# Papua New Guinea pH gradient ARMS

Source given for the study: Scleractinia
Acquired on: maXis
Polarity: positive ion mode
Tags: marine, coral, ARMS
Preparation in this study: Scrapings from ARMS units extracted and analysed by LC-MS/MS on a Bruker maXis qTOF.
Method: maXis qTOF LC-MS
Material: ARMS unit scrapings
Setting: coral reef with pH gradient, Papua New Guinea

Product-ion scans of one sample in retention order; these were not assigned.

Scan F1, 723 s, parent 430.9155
#mz,abundance
159.0443,100
227.0659,31
91.0209,14
229.0721,7
160.0491,4
345.4230,4
142.0654,4
227.1342,4
295.2216,3
161.0918,3

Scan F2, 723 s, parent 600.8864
#mz,abundance
227.0662,100
431.1313,51
159.0415,50
363.1099,40
228.0700,33
295.0931,31
333.9432,15
567.1879,15
91.0211,15
243.0527,14

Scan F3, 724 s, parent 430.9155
#mz,abundance
159.0018,100
227.0049,27
160.0030,6
90.9994,6
357.3567,6
150.1637,6
162.0843,5
228.0053,5
161.0571,4
289.1665,4

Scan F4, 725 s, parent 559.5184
#mz,abundance
159.0017,100
227.0067,69
216.9755,41
435.0187,33
228.0173,32
218.9704,31
201.0065,29
494.4077,29
557.4968,28
321.3298,28

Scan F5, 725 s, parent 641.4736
#mz,abundance
639.6479,100
227.0051,71
159.0023,52
313.3440,28
312.0004,22
304.1677,21
375.3412,21
341.3197,20
639.0807,20
431.0341,19

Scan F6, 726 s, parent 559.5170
#mz,abundance
559.5171,100
226.9450,27
158.9603,14
218.9187,14
216.9185,11
200.9468,8
219.0586,8
129.9899,7
355.1078,6
519.2599,6

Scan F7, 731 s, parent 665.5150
#mz,abundance
665.5139,100
226.9514,50
362.9236,31
430.9149,22
363.9287,15
256.9678,14
158.9631,11
498.9126,9
499.0065,9
150.1320,8

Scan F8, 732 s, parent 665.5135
#mz,abundance
665.5126,100
226.9515,64
430.9240,28
200.9541,15
362.9217,14
361.2718,13
313.2732,13
339.2874,12
420.8925,12
158.9653,11

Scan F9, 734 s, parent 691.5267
#mz,abundance
691.5316,100
226.9534,50
200.9539,23
362.9318,23
430.9213,22
689.5082,20
404.9051,19
361.2964,19
401.9424,14
336.9162,14

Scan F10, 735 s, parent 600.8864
#mz,abundance
226.9517,100
158.9630,60
362.9297,40
430.9155,38
227.9570,19
431.9210,17
294.9415,16
363.9303,15
566.8978,14
498.9115,11

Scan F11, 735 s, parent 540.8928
#mz,abundance
200.9531,100
336.9302,89
226.9526,45
266.9619,36
265.9612,35
197.9793,34
164.1526,21
430.9270,20
442.3507,20
158.9639,19

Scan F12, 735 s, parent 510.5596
#mz,abundance
510.5636,100
508.5828,29
268.3021,14
282.3180,12
255.2904,11
494.5630,8
106.9532,8
492.5445,8
492.5831,8
343.8386,8

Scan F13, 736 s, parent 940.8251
#mz,abundance
226.9523,100
362.9313,44
294.9364,39
770.8500,33
430.9159,30
600.8911,24
702.8770,23
242.9255,21
906.8038,20
265.9599,18

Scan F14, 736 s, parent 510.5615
#mz,abundance
510.5666,100
508.5837,53
493.5505,38
282.3154,35
258.2765,24
256.2729,22
259.1171,20
125.1429,20
198.9826,20
286.3085,19

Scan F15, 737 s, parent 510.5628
#mz,abundance
510.5616,100
508.5804,24
282.3170,13
226.9509,11
492.5527,11
254.2821,9
270.2775,8
239.0561,7
111.0041,6
158.9659,6

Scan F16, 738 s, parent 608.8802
#mz,abundance
200.9534,100
226.9507,60
265.9644,45
158.9650,22
264.2616,15
134.9986,14
159.1173,14
605.4460,13
537.2865,13
362.1891,12

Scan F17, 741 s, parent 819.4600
#mz,abundance
226.9506,100
158.9619,51
615.4996,28
353.2450,12
158.9840,11
817.6171,10
362.9306,10
504.8972,10
430.9154,9
406.2207,9

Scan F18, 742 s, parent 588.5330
#mz,abundance
588.5312,100
265.9600,22
226.9482,17
158.9641,15
200.9504,12
336.9342,11
216.9208,11
265.2778,10
336.2660,10
469.9318,9

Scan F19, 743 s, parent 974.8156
#mz,abundance
430.9136,100
566.8911,90
226.9512,81
498.9052,58
634.8757,45
362.9305,40
294.9376,34
158.9621,20
522.5989,20
702.8624,16

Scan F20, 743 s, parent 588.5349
#mz,abundance
588.5356,100
226.9493,21
90.9788,11
200.9554,10
285.2308,8
136.1149,7
158.9675,7
329.2301,7
337.9356,7
197.9724,6

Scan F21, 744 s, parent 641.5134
#mz,abundance
641.5156,100
226.9510,18
158.9650,12
242.9315,9
150.1261,8
294.9412,8
265.9682,6
363.9471,6
302.9912,6
598.9918,5

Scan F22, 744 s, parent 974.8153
#mz,abundance
430.9128,100
566.8879,79
226.9498,79
362.9304,69
498.9032,67
634.8824,61
702.8683,31
431.9215,23
158.9615,22
523.5613,22

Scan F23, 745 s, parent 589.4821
#mz,abundance
589.4819,100
158.9619,22
226.9536,22
521.4537,22
192.0747,15
129.9837,12
200.9610,12
313.2928,12
266.9721,11
587.5351,11

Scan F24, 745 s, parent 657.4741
#mz,abundance
589.4813,100
590.4841,54
588.5327,37
226.9486,17
655.5284,15
591.4822,12
294.9359,11
472.8996,11
130.9952,10
229.9551,9

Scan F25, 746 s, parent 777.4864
#mz,abundance
641.5132,100
642.5148,60
226.9467,60
430.9185,25
158.9582,24
242.9260,23
265.9572,20
440.9507,18
702.8517,18
469.9262,17

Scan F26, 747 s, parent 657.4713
#mz,abundance
589.4803,100
590.4851,57
655.5223,54
226.9478,52
588.5313,25
263.1248,19
158.9654,16
591.3341,16
270.9799,15
315.1833,15

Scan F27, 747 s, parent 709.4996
#mz,abundance
641.5090,100
642.5100,35
226.9471,18
641.4409,11
158.9619,10
522.6091,10
424.2486,9
498.8893,8
643.5167,8
362.9319,8

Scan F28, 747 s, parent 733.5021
#mz,abundance
226.9487,100
665.5082,53
430.9117,29
158.9632,21
498.9035,20
362.9268,19
265.9605,15
294.9413,14
667.5163,11
588.8685,10

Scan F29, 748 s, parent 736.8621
#mz,abundance
226.9494,100
430.9105,65
498.8993,47
702.8577,36
665.5117,33
566.8854,32
667.5142,23
294.9414,22
666.5124,21
362.9270,18

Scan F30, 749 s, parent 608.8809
#mz,abundance
336.9215,100
200.9497,58
226.9487,51
242.9204,44
404.9106,31
266.9637,30
362.9276,27
337.9276,26
472.8937,21
473.8943,20
